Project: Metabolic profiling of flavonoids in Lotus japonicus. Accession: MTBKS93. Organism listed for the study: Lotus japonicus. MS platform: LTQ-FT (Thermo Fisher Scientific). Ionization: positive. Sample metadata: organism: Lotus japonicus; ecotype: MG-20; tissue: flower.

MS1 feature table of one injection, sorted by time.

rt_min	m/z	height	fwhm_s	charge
33.48	484.079	7.9e4	9	-
33.48	716.129	5.5e4	8	2
33.48	1073.385	3.4e4	15	1
33.48	496.062	3.3e4	9	-
33.48	948.179	3.0e4	7	2
33.50	929.205	1.0e5	9	1
33.50	946.232	3.1e4	10	1
33.50	991.120	3.0e4	8	1
33.50	492.065	2.4e4	9	2
33.50	983.125	2.4e4	7	1
33.51	305.158	3.1e4	24	-
33.53	261.132	3.5e4	5	-
33.53	484.580	3.2e4	10	-
33.53	463.089	3.0e4	13	1
33.54	293.056	2.5e4	12	-
33.56	989.337	3.7e4	7	1
33.57	250.210	4.9e4	9	-
33.57	547.218	2.8e4	8	1
33.59	363.182	4.6e4	9	1
33.59	320.588	3.8e4	6	2
33.59	542.263	3.5e4	7	-
33.59	1127.259	2.6e4	7	1
33.62	320.589	4.0e4	9	2
33.62	261.132	3.9e4	13	-
33.64	663.157	1.2e5	13	1
33.68	579.153	2.5e4	7	-
33.75	252.218	6.3e4	12	-
33.76	320.589	3.9e4	9	2
33.76	267.237	3.1e4	39	-
33.76	625.181	2.5e4	8	-
33.78	595.189	4.7e4	12	-
33.78	596.145	2.4e4	13	-
33.79	596.159	1.5e5	12	-
33.79	250.210	5.1e4	14	-
33.79	622.130	2.8e4	15	2
33.81	297.582	8.5e4	14	2
33.81	261.132	3.6e4	9	-
33.81	814.995	3.0e4	10	1
33.81	626.127	2.5e4	16	-
33.82	272.193	7.4e4	6	1
33.84	378.031	3.4e4	19	-
33.84	376.034	3.1e4	8	-
33.84	480.987	3.0e4	13	-
33.84	478.990	2.8e4	9	-
33.87	298.088	1.1e5	12	-
33.87	614.144	6.1e4	16	2
33.87	284.208	2.7e4	19	-
33.88	595.147	1.2e5	6	-
33.88	911.228	6.1e4	13	2
33.88	250.210	5.2e4	3	-
33.90	261.132	3.7e4	4	-
33.91	252.218	6.8e4	6	-
33.91	284.208	2.6e4	22	-
33.93	358.088	4.0e4	20	2
33.94	250.210	5.6e4	10	-
33.94	295.269	4.4e4	5	-
33.98	387.203	4.3e4	8	1
34.01	261.132	3.7e4	10	-
34.04	1123.687	1.3e5	16	1
34.04	631.804	2.8e4	7	2
34.05	267.237	3.3e4	20	-
34.05	495.116	2.4e4	8	-
34.07	295.268	4.4e4	10	-
34.07	552.225	2.5e4	20	-
34.08	272.192	8.0e4	4	-
34.08	252.218	6.6e4	15	-
34.08	1125.694	3.1e4	17	-
34.08	305.158	2.9e4	16	-
34.10	810.922	1.5e5	166	-
34.12	534.214	5.9e4	20	-
34.13	481.100	9.6e4	8	1
34.15	272.192	8.1e4	4	-
34.16	843.261	7.5e4	9	1
34.16	505.364	6.4e4	16	-
34.16	261.132	4.0e4	10	-
34.16	404.118	2.6e4	8	-
34.18	647.162	3.0e4	6	1
34.18	399.163	3.0e4	9	-
34.20	271.186	3.6e4	8	-
34.21	586.256	6.9e4	8	1
34.21	298.085	4.1e4	7	-
34.21	378.602	3.4e4	15	2
34.22	739.138	2.4e4	15	-
34.26	634.657	5.9e4	12	2
34.26	357.120	4.9e4	11	-
34.26	297.582	4.8e4	11	1
34.26	635.238	3.0e4	9	1
34.26	295.094	2.5e4	11	-
34.27	297.586	1.6e5	11	2
34.27	741.229	7.3e4	9	1
34.27	298.087	5.8e4	10	-
34.27	295.269	4.3e4	9	-
34.29	911.226	4.7e4	10	2
34.29	449.110	3.2e4	8	-
34.29	376.034	2.9e4	10	-
34.30	272.193	8.8e4	14	-
34.32	1087.361	5.0e4	7	1
34.33	510.221	1.1e5	9	1
34.33	515.176	1.0e5	9	1
34.33	252.218	6.5e4	10	-
34.38	1075.265	4.7e4	8	1
34.41	597.148	5.1e4	9	1
34.41	250.210	4.9e4	16	-
34.43	503.082	3.8e4	10	1
34.44	252.218	5.9e4	22	-
34.47	411.142	9.4e4	9	-
34.47	428.168	3.7e4	9	-
34.47	433.124	3.5e4	8	-
34.49	548.230	3.6e4	46	1
34.50	261.132	3.9e4	10	-
34.50	510.182	3.0e4	8	-
34.52	295.269	4.3e4	35	-
34.52	540.615	2.5e4	19	-
34.53	267.237	3.0e4	21	-
34.57	435.094	1.3e5	8	1
34.60	272.192	8.5e4	17	-
34.61	282.579	4.6e4	5	2
34.61	261.132	4.4e4	34	-
34.63	933.273	4.8e4	12	1
34.63	1151.295	2.6e4	8	1
34.64	587.141	1.4e5	10	1
34.66	1129.314	5.4e4	7	1
34.66	343.083	3.0e4	9	2
34.66	914.502	2.4e4	9	1
34.66	378.031	2.4e4	7	-
34.67	282.580	8.1e4	9	2
34.67	282.581	6.6e4	7	2
34.67	607.135	3.4e4	11	2
34.67	1175.321	3.3e4	8	1
34.69	1197.303	3.7e4	9	1
34.69	282.577	3.1e4	6	2
34.69	305.158	2.9e4	41	-
34.71	305.582	1.3e5	17	2
34.71	305.584	9.9e4	19	2
34.71	305.580	3.6e4	17	-
34.72	357.556	2.4e4	19	-
34.74	443.194	4.4e4	8	1
34.77	250.210	5.3e4	26	-
34.81	366.086	2.8e4	17	2
34.83	306.084	3.1e4	8	-
34.84	630.138	5.2e4	14	2
34.86	611.141	4.8e4	17	1
34.86	345.572	4.0e4	15	-
34.86	378.031	2.8e4	33	-
34.86	655.129	2.4e4	18	1
34.88	641.175	3.7e4	9	1
34.88	376.034	3.3e4	54	-
34.89	549.257	9.9e4	8	1
34.89	769.282	3.8e4	8	1
34.89	751.270	2.6e4	8	1
34.91	492.246	3.2e4	9	-
34.91	542.211	3.2e4	9	-
34.92	252.218	5.9e4	5	-
34.92	475.220	5.3e4	9	1
34.92	497.202	2.8e4	9	-
34.92	547.166	2.5e4	9	1
34.94	556.263	4.5e4	7	1
34.94	457.209	3.0e4	10	-
34.95	539.236	6.8e4	9	1
34.95	521.226	4.3e4	8	1
34.97	250.210	4.8e4	7	-
34.97	561.218	4.6e4	8	1
34.98	380.157	5.4e4	10	1
35.00	911.288	3.1e4	8	1
35.06	297.098	5.4e4	6	-
35.06	967.351	2.9e4	9	1
35.08	272.192	8.7e4	29	1
35.08	529.194	2.4e4	9	-
35.09	763.210	8.6e4	9	1
35.09	370.615	3.9e4	7	2
35.09	370.617	3.0e4	8	2
35.09	410.604	2.7e4	9	2
35.11	473.183	7.7e4	9	1
35.11	598.347	5.3e4	7	1
35.11	297.098	5.2e4	8	1
35.12	811.423	6.8e4	167	-
35.12	250.210	5.4e4	11	-
35.12	295.268	4.3e4	26	-
35.17	252.218	5.9e4	17	-
35.17	267.237	3.4e4	15	-
35.17	271.185	2.9e4	7	-
35.20	765.228	7.0e4	8	1
35.23	367.173	5.8e4	9	-
35.23	711.181	4.7e4	7	1
35.25	372.128	1.3e5	11	1
35.25	435.261	2.7e4	9	-
35.26	565.158	1.2e5	8	1
35.28	250.210	5.0e4	7	-
35.28	1003.336	3.4e4	8	1
35.34	272.192	8.6e4	15	-
35.36	339.590	3.1e4	5	-
35.37	252.218	5.6e4	9	-
35.37	267.237	3.3e4	17	-
35.39	621.182	1.6e5	9	1
35.39	295.269	4.3e4	8	-
35.39	299.601	4.3e4	9	2
35.39	299.602	3.7e4	8	2
35.40	339.590	3.2e4	6	2
35.47	505.364	6.0e4	120	1
35.47	665.267	3.8e4	9	1
35.47	503.182	3.8e4	6	-
35.48	250.210	5.1e4	18	-
35.48	660.311	4.0e4	8	1
35.48	284.208	2.8e4	77	-
35.50	625.274	7.0e4	10	1
35.50	295.268	4.5e4	6	-
35.50	402.193	4.0e4	10	1
35.50	376.034	3.1e4	30	-
35.51	540.247	6.9e4	9	1
35.51	545.202	6.3e4	9	1
35.51	251.598	4.3e4	7	2
35.51	523.220	4.1e4	9	1
35.51	251.597	4.1e4	8	2
35.51	699.284	3.6e4	6	1
35.51	341.140	3.0e4	8	-
35.53	272.192	8.5e4	6	-
35.53	251.597	4.7e4	9	2
35.53	261.132	4.0e4	49	-
35.53	321.106	3.0e4	10	2
35.54	305.158	3.1e4	34	-
35.57	899.302	4.6e4	7	1
35.57	894.346	4.4e4	8	1
35.57	703.152	3.1e4	8	1
35.59	509.183	4.1e4	9	-
35.61	379.102	1.5e5	10	1
35.61	595.169	1.0e5	9	1
35.61	339.109	4.8e4	10	1
35.61	378.031	2.9e4	26	-
35.62	713.233	4.2e4	8	1
35.62	735.215	4.0e4	7	1
35.62	267.237	3.1e4	7	-
35.62	730.260	2.4e4	7	-
35.64	447.225	6.5e4	9	1
35.64	465.235	3.8e4	9	1
35.64	460.060	3.7e4	11	1
35.65	487.217	1.3e5	9	1
35.65	482.262	1.0e5	9	1
35.65	429.214	7.7e4	9	1
35.67	1123.687	1.5e5	91	1
35.68	305.158	2.8e4	19	-
35.71	295.130	7.8e4	6	1
35.71	284.208	2.6e4	60	-
35.71	271.185	2.6e4	20	-
35.73	317.112	3.6e4	11	-
35.74	321.109	1.6e5	5	-
35.78	475.220	1.4e5	8	1
35.78	497.202	1.0e5	8	1
35.78	611.237	6.4e4	8	1
35.79	492.246	1.3e5	8	1
35.79	272.192	8.0e4	15	-
35.79	344.229	2.6e4	149	-
35.82	343.091	5.0e4	10	1
35.82	250.210	4.8e4	14	-
35.82	769.317	2.9e4	8	1
35.84	533.204	4.9e4	10	-
35.85	308.117	6.7e4	6	1
35.85	505.209	3.8e4	9	1
35.85	338.136	2.7e4	11	-
35.87	252.218	6.1e4	5	-
35.87	470.359	2.7e4	102	-
35.87	581.320	2.4e4	9	-
35.90	308.117	7.3e4	7	1
35.93	849.247	1.1e5	10	1
35.93	252.088	3.6e4	4	-
35.96	252.218	6.3e4	6	-
35.98	272.192	8.3e4	9	-
35.98	295.268	4.6e4	22	-
35.99	250.210	4.9e4	8	-
35.99	711.180	4.3e4	9	1
35.99	267.237	3.3e4	24	-
36.01	376.034	3.0e4	16	-
36.02	566.241	3.4e4	11	-
36.02	443.172	2.5e4	9	-
36.04	378.031	2.7e4	29	1
36.06	610.287	1.0e5	164	-
36.06	252.218	5.7e4	7	-
36.06	552.225	5.1e4	10	1
36.07	761.257	3.9e4	10	1
36.07	271.185	2.7e4	7	-
36.09	250.210	4.9e4	4	-
36.10	261.132	3.7e4	28	-
36.12	267.237	3.4e4	13	-
36.13	272.192	7.8e4	14	-
36.13	527.272	2.5e4	8	-
36.15	327.108	7.5e4	7	-
36.15	252.218	5.7e4	8	-
36.15	250.210	4.7e4	5	-
36.15	409.209	2.8e4	7	-
36.15	305.158	2.6e4	24	-
36.16	426.235	3.5e4	9	-
36.16	431.191	3.1e4	9	-
36.16	378.031	2.5e4	5	-
36.23	250.210	4.7e4	4	-
36.24	879.259	6.9e4	9	1
36.24	376.034	3.3e4	29	-
36.26	378.031	2.9e4	6	1
36.27	469.356	8.7e4	108	-
36.27	346.082	2.9e4	8	2
36.27	492.246	2.4e4	9	-
36.29	935.387	5.8e4	11	1
36.29	675.194	5.1e4	8	1
36.29	349.091	4.7e4	9	-
36.29	344.135	3.3e4	11	-
36.29	715.125	2.8e4	9	-
36.29	309.098	2.5e4	11	-
36.29	430.050	2.5e4	12	-
36.30	509.133	4.0e4	6	2
36.30	487.217	3.1e4	20	-
36.34	271.185	2.5e4	8	-
36.37	252.218	5.2e4	6	-
36.37	250.210	5.1e4	12	-
36.40	272.192	8.1e4	7	-
36.40	267.237	3.1e4	15	-
36.40	843.201	2.5e4	7	1
36.45	609.186	2.4e4	9	-
36.46	514.592	6.6e4	10	-
36.46	261.132	4.0e4	8	-
36.47	473.183	3.7e4	11	1
36.49	1103.398	4.6e4	10	1
36.49	522.076	4.4e4	9	2
36.49	494.616	3.6e4	8	-
36.49	449.110	2.9e4	8	-
36.49	769.132	2.7e4	8	2
36.49	1057.979	2.4e4	9	-
36.50	761.146	9.8e4	8	2
36.50	526.073	6.4e4	9	2
36.50	378.031	2.9e4	9	-
36.50	1051.144	2.9e4	7	-
36.52	514.090	1.3e5	10	1
36.52	1008.202	6.4e4	6	2
36.52	308.062	4.6e4	12	-
36.52	773.130	2.9e4	7	1
36.54	566.242	4.2e4	8	-
36.57	803.176	4.2e4	3	2
36.58	1095.271	7.6e4	5	1
36.58	252.218	6.0e4	18	-
36.58	556.119	4.6e4	5	2
36.58	261.132	4.0e4	5	-
36.58	641.176	3.7e4	6	-
36.58	845.206	3.0e4	4	-
36.60	579.150	9.9e4	10	-
36.62	601.157	6.8e4	25	-
36.62	250.211	5.4e4	10	-
36.63	1179.332	5.1e4	14	1
36.63	618.662	3.4e4	17	2
36.63	378.031	3.0e4	4	-
36.64	887.235	3.3e4	15	2
36.66	480.987	3.0e4	14	-
36.67	290.089	1.3e5	14	-
36.67	289.585	8.2e4	18	2
36.67	376.034	3.5e4	9	-
36.67	378.032	3.1e4	7	-
36.69	433.115	5.4e4	11	1
36.72	478.989	2.7e4	13	-
36.75	580.164	1.5e5	17	-
36.77	267.237	3.4e4	19	-
36.78	252.218	6.2e4	9	-
36.78	845.205	3.4e4	11	2
36.80	641.176	6.0e4	9	1
36.80	579.193	4.9e4	15	-
36.80	803.175	2.8e4	8	1
36.81	1095.270	8.1e4	9	1
36.83	989.230	9.5e4	7	1
36.84	1011.212	6.4e4	7	1
36.84	556.119	4.5e4	10	2
36.84	261.132	4.5e4	18	-
36.84	305.159	2.9e4	16	-
36.84	514.090	2.9e4	7	-
36.87	272.192	8.5e4	19	1
36.87	949.270	2.6e4	7	1
36.87	308.062	2.5e4	11	-
36.90	505.364	6.6e4	29	1
36.97	611.237	8.4e4	9	1
36.97	811.924	2.4e4	29	-
36.98	265.144	3.9e4	5	-
37.00	657.243	6.3e4	8	1
37.00	674.269	2.6e4	8	-
37.01	581.153	4.0e4	11	1
37.03	609.185	1.6e5	8	1
37.03	444.225	1.3e5	9	1
37.03	265.145	5.9e4	8	1
37.05	427.198	1.5e5	10	1
37.07	267.237	3.1e4	9	-
37.12	1125.693	3.5e4	24	-
37.15	250.210	5.4e4	30	-
37.15	271.185	2.8e4	15	-
37.17	272.192	8.3e4	6	1
37.17	469.356	7.0e4	37	1
37.20	1123.687	1.4e5	26	1
37.20	413.219	5.3e4	8	-
37.22	540.615	2.4e4	28	3
37.23	581.320	2.4e4	7	-
37.25	610.287	1.1e5	31	-
37.28	272.192	7.4e4	13	-
37.28	761.231	4.6e4	7	1
37.28	261.132	4.0e4	14	-
37.28	503.194	3.0e4	8	-
37.31	756.276	6.7e4	8	1
37.31	589.195	3.2e4	8	-
37.33	284.208	2.7e4	11	-
